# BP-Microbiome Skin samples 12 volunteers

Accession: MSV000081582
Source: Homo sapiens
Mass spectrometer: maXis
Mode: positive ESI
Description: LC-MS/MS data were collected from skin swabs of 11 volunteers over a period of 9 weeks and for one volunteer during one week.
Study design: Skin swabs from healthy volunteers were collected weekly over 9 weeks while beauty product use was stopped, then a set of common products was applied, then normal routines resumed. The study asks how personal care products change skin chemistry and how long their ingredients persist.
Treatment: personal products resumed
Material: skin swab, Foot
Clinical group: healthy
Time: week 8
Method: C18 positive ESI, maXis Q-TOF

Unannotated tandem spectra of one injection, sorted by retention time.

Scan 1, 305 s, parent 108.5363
(81.1345, 3), (90.9442, 28), (96.0083, 37), (97.6751, 14), (98.5127, 100), (100.2598, 6)

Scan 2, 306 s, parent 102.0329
(79.0176, 55), (88.0214, 100), (97.0298, 55), (99.9675, 13)

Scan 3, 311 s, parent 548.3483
(125.0973, 50), (164.9718, 50), (171.1048, 49), (213.8192, 48), (217.1400, 62), (227.1243, 49), (247.1592, 45), (285.1852, 55), (369.2283, 49), (382.1864, 50), (387.2476, 100), (403.2173, 45), (449.2749, 52), (474.7913, 45), (525.9807, 56), (526.9887, 59), (545.2990, 53), (545.3408, 50)

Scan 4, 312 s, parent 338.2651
(91.0524, 81), (97.0984, 63), (107.0495, 72), (119.0858, 57), (133.0992, 53), (152.1039, 90), (187.1010, 63), (201.8638, 100), (218.1961, 68), (243.0419, 72), (249.0947, 56), (275.1997, 50), (278.2497, 87), (307.1386, 64), (311.0250, 49), (321.2574, 49), (322.1417, 67), (323.1594, 68)

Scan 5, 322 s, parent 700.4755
(168.1764, 29), (189.0857, 21), (211.1302, 34), (215.1789, 23), (223.1274, 26), (250.2504, 31), (268.0377, 22), (268.2635, 100), (269.2649, 26), (270.1606, 24), (286.2782, 88), (287.2671, 24), (291.2534, 23), (346.2095, 23), (437.1942, 28), (461.3001, 24), (618.4098, 29), (665.2552, 28)

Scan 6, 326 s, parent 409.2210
(99.0791, 24), (152.1185, 28), (159.0788, 24), (193.1338, 24), (202.9980, 23), (229.1362, 24), (257.7433, 26), (283.0644, 23), (285.1016, 28), (355.1778, 30), (369.1331, 24), (369.1963, 26), (370.1957, 27), (379.1768, 26), (387.1924, 37), (393.1381, 23), (407.2394, 24), (409.2188, 100)

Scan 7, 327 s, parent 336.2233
(91.0524, 43), (105.0310, 39), (135.1251, 43), (149.1298, 40), (151.0612, 29), (171.1153, 31), (173.1373, 37), (174.1373, 38), (188.1548, 29), (191.0619, 33), (261.2230, 76), (268.0573, 37), (269.2173, 36), (275.2096, 33), (293.1736, 30), (301.2153, 49), (323.1700, 30), (336.2217, 100)

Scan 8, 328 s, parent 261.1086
(123.1152, 87), (147.0758, 71), (154.9883, 81), (173.8566, 10), (191.1662, 100), (201.1695, 78), (227.1693, 67), (243.2061, 89), (244.8769, 35), (255.9145, 60)

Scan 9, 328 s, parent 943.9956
(243.9352, 35), (337.1044, 31), (393.3114, 34), (409.2033, 31), (446.2506, 31), (451.1902, 41), (537.2563, 31), (541.2541, 32), (545.2714, 34), (648.4526, 32), (651.0876, 32), (662.8374, 30), (675.0021, 32), (709.6370, 32), (800.9624, 33), (894.4884, 47), (901.4283, 31), (943.9897, 100)

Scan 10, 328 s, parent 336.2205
(82.9441, 54), (135.1135, 45), (149.1370, 100), (151.1124, 36), (170.0974, 40), (175.1460, 43), (215.1002, 41), (242.1810, 39), (243.1348, 40), (254.1747, 58), (264.1625, 59), (268.9661, 47), (271.1975, 36), (300.1274, 50), (319.1229, 46), (326.1716, 48), (334.2089, 46), (336.2243, 52)

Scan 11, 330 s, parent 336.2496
(89.0227, 100), (133.0830, 54), (149.0205, 86), (194.9780, 44), (219.1366, 71), (241.0623, 77), (243.0975, 60), (319.2826, 57), (321.2072, 53)

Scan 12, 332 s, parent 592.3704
(171.0984, 51), (181.0969, 44), (203.1084, 44), (219.0808, 50), (241.1057, 47), (255.1646, 62), (279.2078, 55), (295.1852, 48), (305.1801, 45), (313.1988, 43), (337.1101, 100), (338.1053, 67), (370.2292, 64), (373.8844, 44), (537.3440, 52), (550.8748, 55), (557.3313, 70), (558.3420, 54)

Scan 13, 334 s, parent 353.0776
(109.0663, 67), (121.0658, 49), (123.9548, 18), (137.1313, 70), (151.1100, 60), (195.0919, 19), (200.1585, 26), (218.0785, 47), (250.9396, 46), (254.2064, 65), (281.1776, 46), (303.2210, 39), (315.0273, 31), (333.2501, 59), (335.2345, 43), (345.0712, 32), (351.2099, 25), (353.0800, 100)

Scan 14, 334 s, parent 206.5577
(100.9957, 41), (105.0325, 100), (105.0595, 33), (107.0391, 41), (140.0002, 25), (160.9900, 68), (161.0303, 26), (161.9954, 25), (162.9863, 43), (165.9948, 37), (178.9997, 69), (184.0057, 30), (188.1001, 29), (195.0428, 87), (197.0089, 27), (197.0162, 29), (204.0550, 29)

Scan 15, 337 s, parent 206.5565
(105.0361, 54), (160.9875, 29), (178.9947, 48), (194.9696, 34), (195.0513, 63), (197.0086, 66), (203.7631, 12), (204.0514, 100)

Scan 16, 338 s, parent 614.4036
(95.0852, 5), (189.1631, 5), (199.0545, 5), (212.8405, 6), (251.8818, 5), (252.2673, 13), (253.2665, 12), (264.2704, 9), (282.2784, 92), (282.3286, 7), (283.2834, 36), (283.3169, 6), (284.2904, 11), (300.2881, 100), (300.3612, 7), (301.2928, 22), (581.3223, 5), (611.2667, 8)

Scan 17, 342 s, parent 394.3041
(99.0750, 68), (110.0737, 67), (125.1106, 55), (149.0253, 74), (156.0767, 96), (157.0866, 79), (191.1029, 48), (247.0873, 59), (256.9617, 53), (263.0940, 75), (269.0475, 46), (289.1604, 55), (331.0652, 54), (335.1579, 88), (337.1042, 62), (372.9774, 54), (376.3443, 44), (394.3037, 100)

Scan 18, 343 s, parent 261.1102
(86.1040, 22), (107.0822, 28), (131.0065, 44), (145.8103, 29), (206.1082, 16), (243.2028, 34), (248.1414, 11), (261.1113, 100)

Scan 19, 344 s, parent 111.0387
(79.0181, 51), (87.0084, 35), (88.0228, 71), (89.0095, 30), (91.0238, 28), (97.0230, 29), (98.0093, 38), (99.0138, 100), (100.0370, 34), (102.0292, 34)

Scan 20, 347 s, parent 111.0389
(79.0158, 59), (87.0029, 78), (88.0238, 53), (96.9103, 16), (97.0298, 100), (99.0117, 93), (100.0291, 55), (111.0370, 66)

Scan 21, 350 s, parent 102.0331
(88.0210, 100), (89.0264, 44), (97.0257, 46), (100.0629, 9)

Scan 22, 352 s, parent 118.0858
(82.0125, 24), (100.0270, 26), (118.0843, 100)

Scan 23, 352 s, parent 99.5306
(80.9913, 98), (97.0298, 100)

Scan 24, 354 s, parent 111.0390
(96.0162, 100), (97.0267, 97), (99.0098, 76), (100.0311, 22)

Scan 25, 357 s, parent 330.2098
(91.0562, 34), (147.1144, 60), (149.0602, 100), (173.1235, 43), (185.0292, 33), (210.1060, 35), (217.1401, 37), (237.1860, 35), (265.2234, 60), (267.1922, 36), (279.2343, 42), (293.1972, 48), (295.1851, 28), (301.2339, 27), (312.2285, 31), (313.2656, 45), (314.1881, 34), (328.3293, 24)

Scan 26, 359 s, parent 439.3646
(94.0645, 21), (95.0853, 34), (137.0940, 23), (165.1046, 31), (183.1357, 22), (189.1595, 21), (211.1706, 24), (222.9700, 19), (247.1686, 22), (283.1745, 23), (404.1839, 21), (415.1724, 22), (423.6649, 25), (424.1643, 23), (429.1740, 23), (437.1758, 23), (437.2422, 25), (439.3680, 100)

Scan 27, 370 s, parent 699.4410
(135.0002, 38), (163.0752, 68), (164.0692, 33), (209.1418, 33), (253.0539, 36), (263.1618, 37), (297.1591, 40), (328.1636, 32), (353.2433, 36), (389.2885, 38), (499.2698, 35), (511.3239, 43), (638.2519, 35), (667.3334, 33), (679.4769, 35), (696.9053, 38), (697.4460, 33), (699.4395, 100)

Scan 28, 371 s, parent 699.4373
(97.1003, 22), (180.1777, 21), (231.0961, 26), (284.2929, 26), (309.2252, 22), (337.1078, 27), (338.0941, 26), (343.1540, 35), (351.2173, 30), (355.1924, 24), (427.2404, 27), (441.2795, 23), (517.3085, 24), (546.3113, 24), (637.4384, 24), (697.3566, 22), (697.4120, 42), (699.4417, 100)

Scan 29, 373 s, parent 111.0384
(88.0257, 76), (99.0130, 90), (100.0331, 100), (108.0162, 94)

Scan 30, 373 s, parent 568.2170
(113.0592, 32), (127.1131, 25), (135.1227, 35), (141.0961, 25), (149.0590, 100), (150.0707, 31), (193.0873, 44), (197.1269, 25), (211.2052, 26), (251.0939, 27), (321.2286, 29), (341.0989, 69), (342.1035, 45), (377.1663, 27), (385.1224, 27), (386.1247, 27), (537.4957, 32), (565.3710, 31)

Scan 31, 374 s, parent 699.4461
(149.1297, 22), (163.0741, 100), (164.0743, 23), (198.9201, 22), (227.1333, 25), (235.1634, 21), (286.7047, 23), (315.2213, 23), (325.8772, 23), (339.2831, 22), (343.1516, 96), (344.1449, 32), (365.1361, 49), (405.3318, 27), (408.3230, 24), (510.1175, 22), (697.3977, 21), (697.4647, 23)

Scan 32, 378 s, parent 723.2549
(88.0705, 7), (163.0741, 7), (181.1209, 8), (253.1488, 7), (291.0125, 8), (327.2208, 7), (341.2487, 8), (355.2975, 10), (365.1326, 10), (367.2562, 7), (381.1097, 100), (382.1114, 34), (383.1105, 19), (384.1019, 9), (427.1050, 7), (549.7927, 7), (687.4337, 8), (723.2618, 7)

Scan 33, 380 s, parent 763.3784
(221.0536, 2), (321.1424, 8), (365.1347, 20), (399.2485, 2), (421.2319, 100), (422.2362, 14), (423.2404, 4), (707.2859, 2)

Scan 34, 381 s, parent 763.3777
(96.9143, 5), (145.1246, 4), (147.8385, 3), (150.8412, 3), (177.1353, 3), (203.0432, 3), (221.0531, 7), (241.1724, 5), (247.1248, 4), (321.1419, 14), (365.1377, 16), (366.1347, 8), (385.2823, 3), (421.1725, 4), (421.2321, 100), (422.2323, 24), (423.2370, 6), (707.2851, 5)

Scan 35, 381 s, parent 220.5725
(99.0829, 33), (105.0338, 100), (126.0931, 39), (163.0731, 45), (179.0170, 42), (179.9829, 30), (197.0089, 57), (197.0269, 50), (202.0077, 17), (209.0648, 45), (209.1676, 27), (215.0217, 62)

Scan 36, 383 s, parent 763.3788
(140.0613, 21), (171.1048, 19), (221.0569, 20), (245.0448, 18), (257.1147, 20), (299.0880, 21), (331.2136, 18), (350.9006, 21), (353.2730, 18), (365.1281, 100), (421.2347, 95), (422.2332, 29), (423.1086, 23), (425.1228, 25), (432.3219, 18), (443.3616, 17), (548.2879, 18), (761.5340, 17)

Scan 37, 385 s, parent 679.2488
(127.0795, 18), (128.1530, 20), (227.2022, 21), (275.0874, 20), (281.1843, 20), (288.2282, 19), (298.8990, 20), (337.1070, 24), (337.1986, 18), (338.2002, 19), (339.1536, 19), (349.1836, 23), (350.1787, 20), (365.1342, 100), (365.2360, 23), (529.2731, 18), (597.3739, 18), (651.5745, 20)

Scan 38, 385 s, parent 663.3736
(134.0687, 36), (139.0469, 41), (151.8636, 34), (189.1622, 37), (261.1083, 34), (337.1978, 36), (365.1323, 100), (366.1378, 36), (369.1635, 35), (371.3630, 36), (444.7399, 39), (453.3435, 49), (473.3068, 35), (626.4046, 34), (628.3726, 38), (629.4633, 45), (649.4045, 38), (661.4200, 81)

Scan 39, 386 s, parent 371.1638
(105.0717, 50), (121.0987, 46), (129.0571, 33), (133.0670, 39), (165.1252, 48), (187.1499, 32), (190.9519, 46), (197.1521, 35), (281.2377, 31), (283.2620, 52), (284.2773, 52), (289.2721, 35), (337.2029, 33), (337.2431, 33), (338.2734, 32), (366.1979, 38), (369.2170, 47), (371.1615, 100)

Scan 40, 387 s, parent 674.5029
(96.0746, 50), (118.0855, 48), (169.0670, 56), (175.1039, 52), (185.1130, 52), (189.1223, 51), (197.1353, 52), (269.0215, 51), (269.1813, 60), (273.1488, 51), (309.1798, 50), (337.1080, 56), (347.2720, 58), (349.1891, 85), (551.3320, 68), (622.0488, 47), (623.4080, 66), (674.5004, 100)

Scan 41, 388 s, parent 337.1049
(85.1035, 56), (151.0953, 29), (153.0491, 54), (185.0778, 38), (191.0205, 25), (200.9552, 33), (268.7281, 23), (269.0802, 35), (275.1534, 53), (298.2636, 27), (298.8922, 32), (303.1414, 35), (303.2314, 46), (319.2259, 28), (319.2827, 25), (334.3288, 36), (335.2090, 29), (337.1071, 100)

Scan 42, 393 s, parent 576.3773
(116.0914, 41), (125.0973, 44), (135.1157, 58), (150.0317, 56), (189.1239, 49), (221.1186, 60), (227.1272, 100), (301.1349, 66), (364.2778, 53), (371.2395, 43), (381.0602, 48), (395.4826, 48), (397.2242, 85), (415.2383, 65), (421.3031, 83), (439.3106, 45), (538.3809, 42), (573.3982, 51)

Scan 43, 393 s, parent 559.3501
(147.1191, 62), (175.1012, 54), (189.1102, 55), (209.1532, 62), (216.9174, 63), (219.1689, 59), (267.9432, 60), (349.2381, 56), (361.2312, 73), (371.2398, 73), (390.2224, 57), (417.2204, 79), (441.2670, 71), (517.2046, 66), (523.3077, 57), (541.3481, 99), (545.1272, 82), (557.2101, 100)

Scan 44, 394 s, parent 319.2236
(107.0750, 21), (137.0943, 16), (169.1940, 13), (191.0264, 18), (250.9337, 26), (258.2161, 13), (283.2612, 33), (284.2667, 17), (300.2552, 15), (301.2343, 14), (303.1454, 21), (303.2285, 10), (315.0984, 17), (317.2070, 10), (319.2194, 100)

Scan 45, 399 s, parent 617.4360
(133.0882, 67), (146.0866, 61), (149.0958, 61), (159.1163, 59), (163.1081, 52), (251.0405, 100), (291.0736, 50), (315.1614, 60), (319.0306, 61), (319.2279, 89), (339.2210, 51), (343.1832, 54), (359.2693, 75), (531.2920, 50), (609.9352, 65), (615.3832, 53), (615.4299, 54), (617.4301, 96)

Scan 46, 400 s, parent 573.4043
(113.1333, 55), (117.0896, 51), (131.0680, 52), (131.9777, 55), (133.0862, 66), (134.0872, 51), (155.0993, 49), (257.2456, 69), (261.1534, 51), (317.6969, 53), (338.2515, 61), (348.1951, 58), (353.7180, 58), (371.2405, 56), (556.3145, 59), (564.8885, 100), (565.3857, 66), (565.9134, 69)

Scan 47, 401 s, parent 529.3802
(89.0588, 75), (124.0878, 43), (133.0859, 63), (177.1328, 46), (188.1003, 44), (221.1351, 82), (254.1463, 42), (265.1653, 61), (295.6910, 53), (301.2789, 57), (305.1559, 42), (422.8106, 40), (428.2565, 46), (510.0147, 42), (512.3564, 66), (520.8669, 100), (521.3667, 53), (529.3824, 50)

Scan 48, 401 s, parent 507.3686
(84.9679, 37), (89.0595, 77), (133.0828, 62), (164.0999, 60), (171.1024, 42), (177.1144, 100), (212.1310, 43), (221.1354, 52), (233.1529, 38), (239.1588, 36), (250.1877, 41), (320.1716, 38), (327.2318, 36), (328.2035, 39), (369.2669, 46), (406.2433, 64), (498.8535, 92), (499.3562, 65)

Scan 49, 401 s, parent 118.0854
(87.7779, 16), (118.0851, 100)

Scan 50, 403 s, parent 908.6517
(89.0608, 19), (97.1004, 17), (115.0742, 20), (137.0919, 16), (139.9486, 15), (239.1435, 18), (265.1653, 18), (265.1912, 15), (299.1503, 16), (343.2276, 24), (349.1568, 15), (431.2609, 15), (501.2801, 16), (506.2596, 17), (638.3129, 19), (646.4045, 19), (780.9791, 18), (908.6473, 100)

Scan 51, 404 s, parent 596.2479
(105.0324, 26), (149.0593, 51), (150.0629, 14), (162.8646, 12), (163.0757, 100), (164.0801, 13), (193.0864, 22), (207.0943, 12), (211.1680, 13), (221.1152, 44), (272.0069, 15), (341.1097, 14), (369.1365, 16), (398.7633, 13), (400.1499, 16), (407.2931, 15), (509.3192, 13), (568.8287, 14)

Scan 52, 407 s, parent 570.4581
(99.0770, 50), (201.0792, 58), (227.1437, 54), (238.1451, 52), (241.8623, 52), (265.1649, 51), (279.1711, 61), (283.1544, 61), (313.2197, 60), (399.2909, 86), (439.2814, 47), (443.3448, 59), (507.2971, 47), (517.3809, 73), (537.3482, 59), (553.4288, 77), (567.8043, 54), (570.4567, 100)

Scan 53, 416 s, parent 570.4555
(133.0848, 25), (149.0934, 8), (178.1157, 8), (183.2272, 8), (189.1185, 8), (221.1347, 9), (227.2412, 8), (298.2397, 9), (301.1373, 8), (371.2268, 15), (372.2392, 8), (377.2128, 9), (509.4041, 10), (553.4294, 54), (553.5143, 8), (554.4448, 15), (555.4328, 10), (570.4547, 100)

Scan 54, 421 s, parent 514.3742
(89.0558, 47), (111.0767, 40), (133.0852, 100), (146.0961, 40), (159.1187, 35), (177.1085, 50), (199.1290, 35), (252.1659, 41), (271.2608, 47), (318.2070, 33), (406.2461, 49), (407.7485, 32), (414.7588, 33), (415.7659, 31), (495.3978, 43), (505.8622, 71), (506.3679, 100), (508.3362, 64)

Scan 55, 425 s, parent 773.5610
(87.0456, 35), (89.0621, 35), (133.0856, 36), (163.1516, 28), (175.1061, 38), (183.2139, 32), (221.1468, 32), (252.1916, 32), (265.1653, 31), (278.0664, 32), (278.1327, 28), (305.2254, 30), (339.2469, 29), (471.2325, 31), (617.3677, 34), (633.4501, 33), (771.4456, 32), (773.5648, 100)

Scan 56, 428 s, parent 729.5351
(90.9784, 26), (97.1023, 25), (131.0703, 29), (161.1111, 25), (217.1870, 28), (222.0449, 27), (271.2629, 27), (317.1967, 29), (318.2109, 27), (323.1878, 26), (338.1089, 26), (346.8313, 25), (367.2029, 37), (391.2915, 29), (403.3372, 25), (547.3344, 26), (595.3496, 27), (729.5437, 100)

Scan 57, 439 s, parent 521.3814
(89.0575, 42), (107.0801, 25), (133.0854, 100), (134.0892, 20), (145.1244, 19), (177.1136, 56), (211.0952, 22), (232.1273, 24), (305.7459, 39), (349.7802, 22), (384.2408, 20), (394.2970, 22), (406.7386, 25), (414.7567, 35), (499.3846, 22), (512.8744, 26), (513.3740, 67), (515.3474, 31)

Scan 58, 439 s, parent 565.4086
(107.9706, 48), (125.1305, 52), (133.0828, 52), (139.1498, 53), (177.1139, 52), (205.1245, 43), (251.1755, 45), (273.1977, 52), (275.2321, 49), (277.1979, 49), (287.1724, 52), (357.2970, 71), (459.7892, 57), (461.2696, 59), (510.3997, 49), (521.0403, 50), (531.3186, 44), (556.8947, 100)

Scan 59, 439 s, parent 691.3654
(134.0892, 16), (149.0640, 13), (153.0932, 16), (155.1019, 14), (167.0746, 12), (173.1310, 14), (262.1852, 13), (291.2070, 14), (360.8568, 12), (364.8936, 12), (366.2658, 12), (377.2585, 12), (410.3375, 16), (490.0066, 13), (529.5696, 12), (672.9573, 13), (680.9796, 13), (691.3662, 100)

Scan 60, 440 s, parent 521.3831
(89.0588, 62), (133.0841, 100), (166.0842, 38), (177.1146, 88), (221.1346, 62), (227.1359, 39), (295.6869, 60), (349.7725, 40), (381.3335, 50), (406.2467, 62), (414.7541, 56), (512.8664, 87), (513.3658, 86), (513.8700, 75), (514.3627, 38), (515.8557, 71), (516.3498, 37), (521.3823, 88)

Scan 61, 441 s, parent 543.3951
(89.0619, 44), (115.0740, 59), (133.0794, 48), (146.0887, 47), (177.1161, 45), (227.1251, 49), (295.6851, 47), (297.2409, 47), (318.0685, 44), (325.2849, 42), (345.2664, 42), (407.3308, 47), (428.2637, 100), (506.3344, 42), (523.4139, 56), (534.8961, 43), (535.3724, 75), (540.4011, 82)

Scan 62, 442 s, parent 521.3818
(89.0601, 57), (109.0662, 56), (133.0838, 91), (205.1076, 56), (221.1387, 100), (232.1246, 56), (254.1460, 53), (285.3295, 50), (301.2957, 53), (320.6800, 59), (392.7553, 58), (417.2415, 55), (463.3344, 71), (467.3741, 53), (512.8784, 94), (513.3731, 84), (515.3388, 83), (519.3177, 53)

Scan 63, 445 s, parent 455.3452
(89.0609, 52), (119.0856, 38), (124.0787, 81), (133.0853, 100), (166.0972, 39), (177.1147, 37), (199.1275, 37), (205.0849, 34), (221.1392, 35), (245.2252, 43), (275.2257, 35), (325.2877, 50), (340.2157, 47), (351.6979, 35), (377.2072, 38), (419.0374, 38), (446.8306, 88), (447.3243, 78)

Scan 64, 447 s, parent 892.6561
(89.0602, 38), (117.0905, 41), (133.0853, 83), (265.1715, 42), (313.2796, 37), (319.2329, 38), (329.3206, 42), (353.2582, 42), (378.1244, 51), (411.1761, 42), (457.3506, 39), (473.2419, 42), (523.2169, 45), (533.4293, 38), (567.2219, 43), (624.4308, 40), (871.5798, 37), (892.6525, 100)

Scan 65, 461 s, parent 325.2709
(85.0979, 9), (95.0988, 9), (109.1035, 12), (120.9869, 9), (121.0985, 8), (145.1005, 11), (147.1214, 10), (151.1098, 11), (153.1227, 12), (167.1405, 11), (221.0268, 8), (243.2151, 9), (265.1388, 11), (277.2169, 13), (279.2320, 18), (281.2307, 14), (307.2948, 10), (325.2696, 100)

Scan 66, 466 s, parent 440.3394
(89.0583, 82), (116.9906, 44), (163.1462, 42), (177.1141, 48), (181.9351, 42), (186.9350, 42), (205.1921, 49), (208.1396, 42), (221.1452, 44), (287.1761, 55), (296.1798, 48), (329.6923, 49), (330.1797, 48), (423.3145, 51), (429.2605, 44), (431.8268, 51), (432.3237, 100), (433.3270, 48)

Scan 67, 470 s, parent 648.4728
(128.1552, 5), (140.0731, 5), (183.1653, 5), (189.1103, 4), (201.0820, 4), (301.2097, 6), (369.2169, 4), (405.2517, 6), (431.2108, 4), (464.0882, 5), (466.5539, 4), (567.3403, 4), (601.2184, 4), (645.4337, 4), (645.5309, 11), (646.4240, 5), (646.5194, 6), (648.4738, 100)

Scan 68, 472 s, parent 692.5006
(105.0717, 13), (123.0800, 11), (133.0854, 29), (159.1214, 14), (184.8833, 12), (219.1427, 13), (301.2188, 19), (313.2165, 11), (340.2361, 12), (340.7570, 12), (401.2401, 13), (456.2208, 14), (473.2941, 13), (505.5038, 12), (597.4083, 15), (688.5408, 27), (689.4835, 20), (692.5013, 100)

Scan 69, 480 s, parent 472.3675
(110.1046, 11), (123.1219, 11), (179.1889, 11), (206.1166, 9), (209.1502, 10), (210.1201, 11), (217.1574, 9), (327.2281, 9), (331.0614, 11), (363.1718, 9), (369.1172, 9), (375.3471, 22), (410.3336, 9), (410.8210, 10), (435.3235, 9), (463.3086, 12), (470.3640, 15), (472.3650, 100)

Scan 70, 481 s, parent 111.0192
(83.0799, 27), (98.5098, 42), (99.5107, 100), (100.5087, 43), (108.5191, 40)

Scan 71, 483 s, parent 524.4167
(114.0974, 33), (117.0552, 27), (133.0876, 50), (149.1127, 27), (265.1650, 24), (381.3242, 28), (409.7905, 25), (411.1881, 28), (416.2830, 31), (442.3701, 29), (467.2197, 25), (479.4061, 31), (483.3412, 25), (507.4203, 40), (508.4217, 35), (521.4177, 27), (522.3503, 38), (524.4158, 100)

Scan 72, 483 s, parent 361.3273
(89.0602, 58), (151.1009, 61), (163.0740, 100), (164.0819, 44), (165.0536, 14), (172.1230, 57), (193.8665, 4), (198.0210, 4), (215.1264, 31), (226.9501, 24), (244.8581, 24), (250.1057, 24), (267.2701, 49), (281.2076, 54), (283.1411, 33), (296.0874, 32), (321.2250, 14)

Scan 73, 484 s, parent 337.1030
(151.1637, 8), (157.1240, 45), (189.1595, 84), (199.2399, 8), (206.9969, 74), (207.2086, 46), (218.1372, 24), (292.2721, 30), (293.2517, 80), (305.8298, 57), (309.1799, 45), (318.3066, 58), (319.2934, 69), (320.3599, 100), (335.1763, 57), (335.2345, 53), (335.2673, 59)

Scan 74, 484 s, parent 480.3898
(87.0418, 59), (89.0583, 60), (90.9765, 48), (162.0790, 59), (174.1319, 66), (193.1531, 51), (213.2122, 67), (219.1749, 54), (239.1458, 73), (380.2846, 57), (398.2827, 66), (409.3038, 52), (415.3508, 67), (435.3716, 86), (435.4319, 57), (463.3969, 54), (464.3881, 54), (480.3851, 100)
